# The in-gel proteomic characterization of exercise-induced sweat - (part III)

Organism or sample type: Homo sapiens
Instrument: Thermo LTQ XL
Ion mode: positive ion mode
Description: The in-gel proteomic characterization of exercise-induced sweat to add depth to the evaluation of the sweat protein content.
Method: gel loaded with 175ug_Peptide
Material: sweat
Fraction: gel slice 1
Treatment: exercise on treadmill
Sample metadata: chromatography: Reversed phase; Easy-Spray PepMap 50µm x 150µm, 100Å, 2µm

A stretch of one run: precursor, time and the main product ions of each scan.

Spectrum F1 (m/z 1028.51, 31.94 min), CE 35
MZ | relative abundance
--- | ---
868.46 | 77
896.58 | 36
913.86 | 40
914.72 | 41
939.55 | 48
954.62 | 21
963.78 | 81
964.62 | 42
973.59 | 25
981.61 | 33
982.42 | 23
983.49 | 34
993.52 | 25
996.94 | 56
997.86 | 55
1005.78 | 35
1006.54 | 30
1007.38 | 27
1009.63 | 89
1010.41 | 103
1011.53 | 999

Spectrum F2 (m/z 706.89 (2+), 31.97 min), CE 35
MZ | relative abundance
--- | ---
226.08 | 183
325.20 | 220
477.36 | 103
478.31 | 86
490.26 | 178
495.27 | 93
513.32 | 96
571.13 | 74
589.66 | 74
591.78 | 72
592.94 | 82
612.96 | 102
649.56 | 86
660.51 | 87
662.38 | 70
663.16 | 83
670.31 | 107
671.00 | 86
679.40 | 84
685.41 | 89
686.49 | 84
687.68 | 162
688.44 | 493
689.30 | 972
690.17 | 131
696.40 | 84
697.56 | 183
698.32 | 146
900.56 | 999
901.48 | 211
1001.58 | 216
1052.49 | 82
1088.67 | 687
1089.83 | 176
1187.73 | 607
1188.83 | 258

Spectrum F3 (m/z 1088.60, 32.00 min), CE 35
MZ | relative abundance
--- | ---
361.28 | 81
411.15 | 41
447.11 | 30
464.32 | 71
482.23 | 62
540.30 | 51
563.30 | 125
581.37 | 35
639.48 | 47
691.93 | 32
692.56 | 97
693.43 | 35
702.65 | 28
710.44 | 53
791.45 | 70
808.99 | 26
878.36 | 27
883.63 | 44
900.46 | 115
983.60 | 46
1000.56 | 35
1008.65 | 26
1014.78 | 31
1026.62 | 105
1027.59 | 28
1039.51 | 28
1040.64 | 142
1044.58 | 999
1052.46 | 176
1053.49 | 41
1057.11 | 28
1058.56 | 174
1068.47 | 79
1069.89 | 175
1070.67 | 927
1071.69 | 157

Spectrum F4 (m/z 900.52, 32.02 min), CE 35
MZ | relative abundance
--- | ---
294.12 | 33
342.22 | 26
361.32 | 119
383.33 | 29
411.14 | 38
441.27 | 29
494.19 | 40
522.24 | 65
540.35 | 100
609.47 | 25
621.00 | 41
627.50 | 25
639.38 | 116
702.44 | 39
708.26 | 46
726.31 | 34
764.21 | 23
785.65 | 81
803.41 | 34
822.68 | 27
828.58 | 25
838.41 | 130
839.75 | 32
840.66 | 60
847.49 | 21
854.72 | 23
856.68 | 236
863.53 | 31
864.52 | 138
865.45 | 49
868.56 | 21
870.39 | 45
879.88 | 27
881.79 | 165
882.56 | 999
883.55 | 225

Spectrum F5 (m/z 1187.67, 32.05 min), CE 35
MZ | relative abundance
--- | ---
361.28 | 34
482.21 | 27
490.38 | 29
522.29 | 27
540.16 | 46
563.33 | 61
564.23 | 41
581.30 | 62
656.75 | 27
662.18 | 26
692.46 | 40
693.38 | 46
702.47 | 43
710.33 | 70
740.39 | 29
791.31 | 42
809.38 | 44
882.84 | 33
900.51 | 122
957.56 | 32
983.78 | 36
1001.70 | 26
1099.76 | 57
1107.62 | 36
1113.88 | 25
1123.51 | 33
1125.66 | 139
1139.57 | 46
1143.64 | 936
1151.59 | 135
1152.45 | 53
1157.73 | 98
1160.13 | 53
1168.56 | 51
1169.67 | 999
1170.72 | 62

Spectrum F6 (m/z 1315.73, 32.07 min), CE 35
MZ | relative abundance
--- | ---
1253.66 | 39
1254.80 | 53
1271.95 | 37
1279.83 | 63
1280.83 | 49
1297.69 | 673
1298.70 | 999

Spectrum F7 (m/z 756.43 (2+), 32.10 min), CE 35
MZ | relative abundance
--- | ---
226.12 | 54
325.23 | 106
424.26 | 133
490.32 | 89
589.53 | 68
594.26 | 75
612.22 | 61
640.29 | 54
641.81 | 96
649.53 | 191
689.05 | 125
692.09 | 61
698.34 | 70
702.47 | 67
706.97 | 289
707.66 | 175
709.84 | 100
712.01 | 70
719.84 | 150
725.52 | 61
734.51 | 92
735.61 | 61
737.20 | 68
738.27 | 999
739.20 | 93
747.17 | 87
900.61 | 639
901.75 | 218
1001.66 | 214
1002.75 | 56
1052.64 | 98
1088.72 | 669
1089.66 | 122
1187.73 | 279
1188.82 | 95
1315.82 | 91

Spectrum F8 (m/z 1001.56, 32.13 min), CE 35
MZ | relative abundance
--- | ---
361.28 | 30
496.41 | 33
609.47 | 32
623.25 | 29
625.24 | 38
737.86 | 21
738.56 | 37
756.07 | 28
803.39 | 55
836.30 | 34
837.29 | 37
854.46 | 33
886.75 | 23
898.09 | 20
913.48 | 24
926.95 | 20
939.65 | 125
940.70 | 27
955.77 | 21
957.56 | 830
959.95 | 27
964.78 | 30
965.57 | 43
969.36 | 20
974.60 | 21
982.57 | 262
983.56 | 999
984.57 | 279

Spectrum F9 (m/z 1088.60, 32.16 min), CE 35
MZ | relative abundance
--- | ---
361.34 | 103
411.26 | 40
464.32 | 60
482.08 | 54
522.13 | 39
563.29 | 80
564.30 | 43
581.34 | 39
639.43 | 36
692.31 | 77
702.42 | 33
710.52 | 44
791.33 | 48
803.60 | 32
883.57 | 41
900.55 | 91
973.84 | 46
983.55 | 33
1000.77 | 35
1026.60 | 109
1027.64 | 37
1040.62 | 139
1042.48 | 33
1044.05 | 150
1044.70 | 879
1051.32 | 41
1052.36 | 115
1053.96 | 32
1057.28 | 35
1058.68 | 126
1066.15 | 38
1068.49 | 114
1069.64 | 158
1070.59 | 999
1071.55 | 188
1072.51 | 36

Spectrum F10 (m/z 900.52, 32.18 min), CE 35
MZ | relative abundance
--- | ---
294.13 | 28
361.29 | 113
441.31 | 30
494.33 | 25
522.13 | 55
540.30 | 85
611.57 | 25
621.58 | 28
627.29 | 27
639.36 | 92
702.51 | 46
726.40 | 27
785.15 | 34
785.84 | 87
786.99 | 27
813.36 | 40
822.53 | 27
838.48 | 133
839.54 | 28
840.54 | 57
841.92 | 26
854.38 | 48
856.16 | 87
856.77 | 172
859.64 | 22
863.43 | 31
864.06 | 41
864.78 | 111
865.55 | 30
868.66 | 31
870.14 | 39
872.55 | 27
880.21 | 45
881.68 | 171
882.51 | 999
883.51 | 241

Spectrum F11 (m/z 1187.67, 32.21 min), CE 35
MZ | relative abundance
--- | ---
437.21 | 26
447.26 | 36
455.53 | 31
464.05 | 51
522.44 | 24
536.39 | 29
540.29 | 23
563.31 | 85
581.09 | 53
639.57 | 35
662.38 | 37
674.49 | 25
692.71 | 33
710.38 | 45
789.75 | 28
883.51 | 37
900.56 | 119
983.50 | 32
1058.04 | 28
1107.72 | 35
1123.89 | 23
1125.77 | 93
1139.66 | 32
1142.94 | 62
1143.65 | 845
1144.96 | 27
1150.62 | 47
1151.71 | 103
1152.75 | 47
1156.75 | 46
1157.81 | 84
1162.83 | 48
1165.72 | 53
1166.72 | 27
1169.57 | 999
1170.66 | 98

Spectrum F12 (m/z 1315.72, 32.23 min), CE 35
MZ | relative abundance
--- | ---
937.58 | 35
1238.56 | 27
1253.56 | 46
1254.69 | 32
1267.86 | 28
1271.81 | 67
1278.81 | 28
1279.90 | 77
1280.85 | 92
1282.47 | 40
1297.03 | 122
1297.80 | 843
1298.74 | 999

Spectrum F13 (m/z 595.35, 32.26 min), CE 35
MZ | relative abundance
--- | ---
365.24 | 98
366.28 | 54
369.31 | 413
426.53 | 40
466.24 | 403
480.81 | 175
481.85 | 77
499.31 | 41
501.06 | 94
501.91 | 49
505.17 | 50
510.10 | 49
520.94 | 40
523.28 | 45
524.32 | 52
533.02 | 44
535.21 | 63
549.01 | 100
550.43 | 103
551.38 | 173
552.37 | 42
553.58 | 69
554.74 | 66
558.77 | 291
560.01 | 86
565.44 | 99
566.85 | 126
567.47 | 601
574.91 | 138
576.17 | 208
577.02 | 999
577.87 | 319
578.53 | 52
585.60 | 126
586.43 | 43
594.98 | 88

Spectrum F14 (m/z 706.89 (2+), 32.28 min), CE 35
MZ | relative abundance
--- | ---
226.11 | 156
490.36 | 90
495.37 | 118
513.17 | 115
570.91 | 116
591.26 | 102
592.34 | 146
593.08 | 122
612.82 | 114
615.96 | 97
634.87 | 119
647.60 | 112
649.32 | 97
653.06 | 98
660.16 | 130
660.98 | 147
662.13 | 123
668.84 | 88
670.00 | 175
670.81 | 346
677.16 | 104
678.56 | 156
682.42 | 81
685.62 | 164
687.30 | 254
688.35 | 953
689.21 | 999
690.05 | 187
697.34 | 102
698.33 | 105
900.53 | 734
901.66 | 181
1088.71 | 484
1089.84 | 96
1187.73 | 520
1188.72 | 179

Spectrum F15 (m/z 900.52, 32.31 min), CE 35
MZ | relative abundance
--- | ---
342.21 | 36
361.25 | 112
411.08 | 51
441.15 | 35
522.39 | 49
540.44 | 96
627.38 | 36
639.44 | 125
702.39 | 42
726.29 | 39
785.71 | 124
836.72 | 35
837.84 | 44
838.69 | 152
840.75 | 86
852.52 | 43
853.72 | 69
854.52 | 55
856.50 | 243
857.27 | 38
860.67 | 43
863.85 | 118
864.69 | 145
867.83 | 50
869.41 | 49
870.52 | 55
872.57 | 65
873.97 | 38
877.45 | 43
879.67 | 98
881.03 | 65
882.03 | 486
882.66 | 999
883.56 | 243
884.54 | 50
890.57 | 40

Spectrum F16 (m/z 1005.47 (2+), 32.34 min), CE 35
MZ | relative abundance
--- | ---
745.49 | 134
747.20 | 108
817.84 | 146
818.65 | 157
860.77 | 109
874.64 | 240
890.63 | 117
918.22 | 112
930.89 | 129
933.75 | 204
934.67 | 133
941.27 | 173
944.57 | 149
956.13 | 110
960.84 | 110
961.74 | 221
962.78 | 139
968.63 | 255
969.34 | 114
970.11 | 108
971.81 | 155
972.88 | 186
974.17 | 130
978.21 | 251
982.79 | 161
985.39 | 137
986.65 | 781
987.52 | 699
988.43 | 202
989.47 | 140
1624.14 | 109
1624.84 | 118
1748.11 | 194
1765.70 | 879
1766.74 | 999
1767.76 | 289

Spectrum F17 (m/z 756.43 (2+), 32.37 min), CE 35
MZ | relative abundance
--- | ---
325.24 | 99
424.19 | 95
594.30 | 94
641.59 | 140
642.22 | 162
649.60 | 228
661.76 | 86
682.17 | 116
697.74 | 87
707.10 | 500
710.03 | 202
711.37 | 88
712.09 | 92
719.86 | 278
721.03 | 127
724.90 | 86
725.87 | 142
726.62 | 146
728.46 | 107
732.71 | 196
735.70 | 99
736.61 | 77
737.77 | 746
738.49 | 999
739.26 | 331
741.23 | 102
747.17 | 102
900.54 | 629
901.57 | 172
1001.57 | 214
1052.59 | 108
1088.66 | 582
1089.67 | 177
1187.76 | 148
1188.84 | 142
1315.80 | 86

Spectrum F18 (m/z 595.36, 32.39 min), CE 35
MZ | relative abundance
--- | ---
254.01 | 72
365.24 | 105
369.29 | 374
424.26 | 54
449.17 | 63
466.33 | 331
476.54 | 47
479.27 | 48
480.75 | 102
494.64 | 50
501.06 | 140
521.06 | 54
522.11 | 59
533.09 | 56
535.33 | 72
537.25 | 65
539.27 | 49
549.77 | 61
550.73 | 112
551.64 | 101
553.08 | 68
559.00 | 160
559.92 | 185
564.86 | 67
566.70 | 50
567.42 | 559
573.05 | 52
574.96 | 130
576.38 | 272
577.14 | 999
577.98 | 298
578.66 | 72
580.00 | 77
585.21 | 68
585.96 | 90
586.62 | 92

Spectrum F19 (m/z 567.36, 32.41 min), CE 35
MZ | relative abundance
--- | ---
254.08 | 65
338.30 | 87
341.29 | 53
351.26 | 56
352.37 | 77
364.30 | 63
369.23 | 276
430.87 | 59
449.36 | 68
452.52 | 69
453.21 | 176
466.24 | 123
470.89 | 49
472.84 | 115
473.93 | 79
479.71 | 54
492.95 | 64
508.03 | 62
520.96 | 54
521.97 | 55
522.96 | 125
523.75 | 77
528.79 | 87
529.78 | 69
531.08 | 266
532.26 | 68
537.01 | 64
539.24 | 141
547.04 | 174
548.31 | 251
549.03 | 999
549.97 | 576
551.42 | 55
557.69 | 99
558.54 | 119
566.97 | 57

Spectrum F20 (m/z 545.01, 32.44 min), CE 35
MZ | relative abundance
--- | ---
184.06 | 52
355.46 | 96
356.14 | 999
357.00 | 29
381.04 | 32
383.96 | 327
386.12 | 68
428.96 | 26
430.10 | 28
430.94 | 46
451.13 | 101
470.59 | 29
485.12 | 54
486.14 | 28
498.11 | 47
499.17 | 64
500.18 | 68
500.83 | 53
501.75 | 37
504.12 | 28
506.92 | 38
508.06 | 46
508.94 | 118
510.20 | 41
515.29 | 64
516.35 | 51
517.15 | 37
522.01 | 26
522.71 | 25
524.99 | 76
526.24 | 283
527.05 | 520
528.19 | 85
535.09 | 63
536.05 | 46
544.67 | 56

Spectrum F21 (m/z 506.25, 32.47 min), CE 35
MZ | relative abundance
--- | ---
217.22 | 63
234.03 | 128
235.08 | 328
249.16 | 148
260.12 | 100
276.57 | 64
277.19 | 512
288.22 | 289
294.15 | 168
306.12 | 60
332.07 | 999
349.46 | 59
350.13 | 541
391.10 | 73
408.23 | 298
411.96 | 84
412.95 | 86
417.20 | 76
434.31 | 715
445.18 | 55
447.09 | 107
448.37 | 116
459.85 | 79
461.05 | 70
462.23 | 560
463.22 | 63
469.97 | 93
471.12 | 129
476.41 | 58
477.47 | 50
478.51 | 59
486.19 | 70
487.49 | 313
488.25 | 677
489.23 | 699
497.18 | 68

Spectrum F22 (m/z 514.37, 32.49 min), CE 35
MZ | relative abundance
--- | ---
156.06 | 45
158.18 | 57
175.04 | 336
199.21 | 71
227.07 | 134
271.05 | 438
288.33 | 91
295.22 | 59
333.31 | 49
366.14 | 46
367.27 | 64
382.27 | 44
384.36 | 110
399.91 | 84
401.19 | 77
420.03 | 56
421.08 | 84
449.91 | 51
451.18 | 52
454.99 | 55
455.94 | 49
467.69 | 49
468.58 | 103
470.35 | 136
471.28 | 67
477.32 | 73
478.07 | 108
479.18 | 251
480.25 | 101
483.75 | 45
486.12 | 66
493.95 | 89
495.77 | 913
496.46 | 538
497.25 | 999
504.96 | 114

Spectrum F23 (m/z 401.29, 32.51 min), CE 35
MZ | relative abundance
--- | ---
175.13 | 576
199.16 | 70
227.19 | 56
261.23 | 44
271.27 | 41
272.13 | 32
282.09 | 31
285.02 | 174
286.17 | 100
306.98 | 75
313.12 | 38
322.24 | 81
329.16 | 34
331.11 | 31
331.87 | 32
340.10 | 75
340.77 | 33
353.16 | 78
355.23 | 68
356.27 | 102
357.08 | 117
358.22 | 766
359.87 | 51
364.67 | 77
365.43 | 166
366.33 | 361
371.20 | 75
372.19 | 54
373.19 | 89
381.06 | 92
382.36 | 345
383.05 | 999
384.09 | 500
385.01 | 636
385.97 | 302
400.95 | 59

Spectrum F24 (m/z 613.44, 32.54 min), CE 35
MZ | relative abundance
--- | ---
212.81 | 78
271.21 | 100
281.11 | 187
325.54 | 89
326.20 | 180
366.29 | 83
384.31 | 281
401.33 | 104
411.37 | 83
438.99 | 129
477.09 | 96
497.40 | 109
498.42 | 112
499.02 | 175
518.94 | 171
519.77 | 132
527.54 | 82
541.27 | 95
550.86 | 79
554.94 | 93
567.27 | 235
568.35 | 151
569.19 | 165
576.29 | 268
577.11 | 382
578.38 | 111
579.31 | 201
582.89 | 122
584.86 | 119
592.92 | 255
594.13 | 224
594.83 | 999
595.46 | 963
596.36 | 717
603.70 | 138
604.55 | 134

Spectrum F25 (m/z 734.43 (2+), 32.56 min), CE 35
MZ | relative abundance
--- | ---
277.08 | 135
332.33 | 93
477.71 | 131
489.10 | 94
506.37 | 600
507.31 | 126
534.58 | 170
591.23 | 75
619.73 | 156
639.93 | 78
640.92 | 80
647.59 | 365
656.52 | 110
687.97 | 132
689.30 | 106
690.08 | 114
697.97 | 233
701.82 | 77
703.66 | 117
706.69 | 84
715.98 | 999
717.24 | 359
719.30 | 106
725.07 | 182
726.06 | 274
954.58 | 88
962.59 | 984
963.69 | 273
1067.85 | 102
1174.71 | 404
1175.81 | 218
1180.59 | 78
1293.67 | 171
1294.75 | 87
1311.79 | 464
1312.85 | 303

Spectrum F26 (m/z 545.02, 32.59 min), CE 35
MZ | relative abundance
--- | ---
184.21 | 38
355.96 | 999
356.96 | 22
383.94 | 350
385.06 | 24
386.00 | 43
430.13 | 21
430.98 | 42
449.19 | 21
450.96 | 46
459.03 | 25
472.91 | 41
481.31 | 24
484.97 | 27
486.11 | 45
487.21 | 26
498.11 | 23
499.03 | 59
500.12 | 30
500.96 | 83
507.90 | 40
508.87 | 80
516.36 | 27
525.05 | 50
526.11 | 165
526.99 | 474
527.97 | 55
528.59 | 30
535.12 | 30
536.13 | 39
544.66 | 51

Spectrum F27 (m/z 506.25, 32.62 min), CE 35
MZ | relative abundance
--- | ---
217.11 | 81
234.18 | 93
235.17 | 211
249.23 | 90
259.89 | 84
277.11 | 476
288.20 | 209
294.11 | 141
331.64 | 122
332.27 | 549
350.15 | 393
391.33 | 57
391.99 | 86
408.25 | 179
411.95 | 100
412.93 | 86
417.09 | 66
418.08 | 62
433.07 | 54
434.28 | 612
447.31 | 96
448.56 | 220
459.96 | 51
460.88 | 59
462.15 | 522
463.23 | 171
469.63 | 147
471.31 | 79
477.10 | 86
478.27 | 68
485.72 | 77
487.18 | 220
487.97 | 999
489.11 | 663
490.21 | 51
496.42 | 64

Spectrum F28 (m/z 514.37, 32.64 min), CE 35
MZ | relative abundance
--- | ---
175.09 | 189
226.56 | 67
271.15 | 223
285.10 | 78
339.92 | 78
367.18 | 72
377.90 | 55
382.15 | 181
384.32 | 80
395.16 | 63
400.28 | 72
401.21 | 58
414.13 | 53
419.91 | 119
420.84 | 136
428.08 | 54
442.20 | 81
451.98 | 81
454.19 | 72
468.13 | 63
469.07 | 80
470.07 | 139
471.08 | 133
477.91 | 221
479.36 | 252
480.34 | 87
485.41 | 54
486.15 | 97
490.12 | 56
493.97 | 126
495.27 | 311
496.04 | 999
497.11 | 997
499.02 | 141
504.92 | 142
505.64 | 146

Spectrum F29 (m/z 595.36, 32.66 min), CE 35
MZ | relative abundance
--- | ---
341.26 | 61
351.47 | 40
353.28 | 41
366.19 | 74
369.33 | 450
424.16 | 54
459.03 | 53
465.87 | 177
466.56 | 440
480.79 | 110
499.17 | 42
500.82 | 85
501.93 | 75
518.70 | 56
522.72 | 53
535.18 | 49
536.95 | 72
537.96 | 40
548.60 | 76
549.81 | 179
551.00 | 155
551.88 | 94
553.39 | 53
556.36 | 42
558.68 | 155
559.33 | 75
560.11 | 67
565.26 | 46
567.34 | 840
575.07 | 110
576.29 | 166
577.06 | 999
578.14 | 322
580.07 | 42
586.00 | 127
595.65 | 47

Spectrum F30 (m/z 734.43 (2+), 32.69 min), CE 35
MZ | relative abundance
--- | ---
277.19 | 161
506.28 | 574
507.21 | 125
597.27 | 120
598.08 | 81
619.43 | 168
620.19 | 116
641.10 | 94
647.52 | 285
660.63 | 84
669.27 | 105
674.11 | 79
680.16 | 79
687.78 | 165
689.64 | 91
690.52 | 114
695.71 | 94
697.28 | 84
698.06 | 320
699.13 | 85
704.25 | 107
712.32 | 116
713.90 | 121
714.63 | 127
715.90 | 999
716.80 | 475
717.60 | 226
725.08 | 99
726.18 | 184
734.04 | 87
962.64 | 687
963.62 | 427
1174.81 | 444
1175.82 | 235
1293.78 | 135
1311.92 | 254

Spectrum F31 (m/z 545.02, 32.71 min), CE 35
MZ | relative abundance
--- | ---
184.05 | 67
356.01 | 999
384.00 | 344
385.24 | 22
386.09 | 54
409.00 | 40
431.01 | 52
451.10 | 62
460.08 | 21
471.29 | 26
482.22 | 28
483.01 | 40
486.00 | 52
488.17 | 22
498.32 | 29
499.13 | 54
500.31 | 57
501.01 | 52
501.77 | 23
503.70 | 25
506.98 | 26
508.21 | 51
509.11 | 118
515.24 | 32
516.28 | 64
517.29 | 42
524.03 | 30
524.88 | 72
526.24 | 330
527.05 | 495
528.09 | 90
529.79 | 25
534.66 | 25
535.56 | 44
536.41 | 21
544.87 | 67

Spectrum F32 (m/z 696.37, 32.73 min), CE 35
MZ | relative abundance
--- | ---
239.11 | 128
256.26 | 208
441.41 | 111
482.48 | 173
559.61 | 90
564.74 | 73
568.11 | 59
580.43 | 82
581.35 | 126
582.05 | 117
583.20 | 72
595.48 | 106
596.51 | 448
597.43 | 374
598.59 | 76
602.68 | 124
608.37 | 63
621.85 | 66
624.44 | 342
632.22 | 71
633.87 | 63
649.86 | 121
651.77 | 159
652.78 | 77
657.82 | 77
659.52 | 92
660.12 | 141
661.31 | 68
667.68 | 126
668.42 | 128
675.05 | 67
675.88 | 75
677.28 | 293
678.05 | 999
679.12 | 493
681.42 | 64

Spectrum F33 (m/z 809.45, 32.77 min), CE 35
MZ | relative abundance
--- | ---
326.27 | 63
369.29 | 306
441.34 | 212
466.38 | 68
567.37 | 78
580.42 | 191
594.71 | 56
595.47 | 324
649.58 | 54
676.38 | 90
678.57 | 69
693.46 | 152
694.61 | 360
696.34 | 124
710.52 | 222
711.54 | 297
721.55 | 84
737.47 | 999
738.63 | 62
744.48 | 56
762.93 | 114
764.04 | 120
765.15 | 136
770.37 | 60
772.61 | 139
773.39 | 129
774.37 | 93
777.06 | 53
778.70 | 105
781.51 | 208
787.01 | 66
788.24 | 64
790.35 | 249
791.30 | 802
792.35 | 328
794.39 | 69

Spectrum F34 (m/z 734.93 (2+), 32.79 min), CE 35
MZ | relative abundance
--- | ---
506.20 | 601
507.32 | 104
620.23 | 122
621.14 | 117
641.72 | 95
647.54 | 184
648.32 | 89
662.90 | 93
670.90 | 106
671.88 | 104
674.53 | 138
688.24 | 171
689.09 | 112
690.31 | 175
692.31 | 131
696.01 | 174
696.90 | 168
698.16 | 231
698.82 | 183
704.19 | 95
712.70 | 94
713.98 | 119
714.94 | 131
716.15 | 684
717.09 | 999
718.22 | 102
726.06 | 169
962.63 | 620
963.78 | 366
1067.46 | 95
1174.65 | 371
1175.60 | 182
1293.63 | 132
1294.65 | 90
1311.86 | 321
1312.93 | 91

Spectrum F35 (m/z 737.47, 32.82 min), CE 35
MZ | relative abundance
--- | ---
369.23 | 97
395.28 | 51
578.40 | 53
592.98 | 73
595.54 | 469
600.83 | 60
621.42 | 75
623.07 | 175
640.73 | 49
643.95 | 85
649.10 | 64
657.17 | 77
664.99 | 50
666.49 | 81
677.67 | 74
679.92 | 67
689.14 | 45
690.83 | 130
691.84 | 67
692.97 | 113
693.78 | 57
694.42 | 659
695.44 | 50
699.05 | 72
701.01 | 162
706.98 | 60
709.40 | 102
714.13 | 52
715.38 | 81
716.21 | 55
717.18 | 87
718.62 | 587
719.44 | 999
720.37 | 109
722.35 | 67
728.13 | 187

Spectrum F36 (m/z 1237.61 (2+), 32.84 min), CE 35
MZ | relative abundance
--- | ---
692.40 | 171
805.55 | 79
906.43 | 62
907.53 | 65
993.73 | 127
1025.33 | 91
1080.70 | 257
1085.48 | 69
1089.44 | 187
1101.23 | 97
1107.49 | 248
1122.59 | 94
1175.23 | 63
1177.24 | 98
1181.62 | 360
1192.34 | 97
1193.52 | 140
1196.78 | 120
1199.44 | 85
1201.11 | 122
1205.64 | 110
1206.56 | 79
1209.41 | 68
1215.70 | 102
1218.56 | 213
1219.42 | 629
1220.58 | 97
1280.73 | 62
1367.21 | 134
1367.86 | 999
1466.74 | 87
1567.66 | 332
1764.83 | 108
1782.72 | 62
1867.82 | 89
1954.99 | 92

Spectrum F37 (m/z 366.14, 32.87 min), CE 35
MZ | relative abundance
--- | ---
125.92 | 81
137.96 | 700
144.04 | 33
167.90 | 411
186.06 | 308
204.01 | 974
219.26 | 30
220.68 | 31
226.94 | 56
236.49 | 32
237.26 | 87
248.43 | 31
251.07 | 82
266.67 | 62
277.77 | 42
279.11 | 43
293.13 | 43
294.07 | 44
295.16 | 34
306.01 | 53
308.09 | 70
319.27 | 36
320.18 | 85
321.17 | 57
322.08 | 129
323.07 | 94
324.94 | 102
329.83 | 70
330.66 | 60
336.22 | 35
337.22 | 113
338.21 | 408
347.36 | 324
348.06 | 999
348.99 | 262
365.95 | 61

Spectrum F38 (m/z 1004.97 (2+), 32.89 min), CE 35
MZ | relative abundance
--- | ---
727.27 | 105
818.61 | 89
858.31 | 123
867.61 | 105
876.39 | 118
883.26 | 107
890.71 | 271
916.25 | 128
932.19 | 151
933.58 | 171
934.88 | 143
940.80 | 129
958.79 | 96
959.69 | 222
960.70 | 181
961.58 | 155
968.94 | 123
969.85 | 137
971.68 | 149
972.41 | 119
974.59 | 126
975.24 | 194
977.18 | 148
980.78 | 128
984.78 | 144
985.84 | 157
986.74 | 999
987.61 | 571
988.56 | 91
990.36 | 126
1490.49 | 129
1747.55 | 127
1748.73 | 98
1765.73 | 569
1766.72 | 390
1767.63 | 242

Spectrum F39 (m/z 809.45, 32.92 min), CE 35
MZ | relative abundance
--- | ---
341.29 | 48
351.97 | 48
369.23 | 316
441.21 | 166
466.37 | 60
567.53 | 93
580.40 | 160
595.40 | 452
597.38 | 50
678.62 | 64
693.30 | 169
694.64 | 354
696.30 | 161
710.43 | 270
711.54 | 265
714.61 | 76
721.59 | 83
737.48 | 999
738.50 | 51
762.40 | 87
763.28 | 86
764.02 | 63
764.66 | 100
765.41 | 86
770.75 | 87
772.20 | 50
773.02 | 143
774.21 | 106
779.09 | 74
781.48 | 258
787.66 | 64
790.83 | 525
791.58 | 370
792.45 | 306
793.92 | 49
794.56 | 48

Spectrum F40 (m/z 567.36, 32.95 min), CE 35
MZ | relative abundance
--- | ---
237.24 | 67
254.14 | 74
338.25 | 83
341.23 | 66
352.11 | 62
364.18 | 54
369.23 | 424
436.33 | 51
453.10 | 197
466.50 | 50
472.86 | 139
473.86 | 89
478.83 | 50
490.91 | 51
504.90 | 55
508.06 | 59
520.96 | 102
521.90 | 48
522.72 | 112
523.76 | 116
524.61 | 59
525.62 | 62
528.93 | 98
529.99 | 50
531.03 | 246
532.06 | 132
537.10 | 48
538.12 | 51
539.20 | 87
540.11 | 54
544.85 | 57
547.09 | 290
548.39 | 370
549.05 | 999
550.01 | 638
558.61 | 67
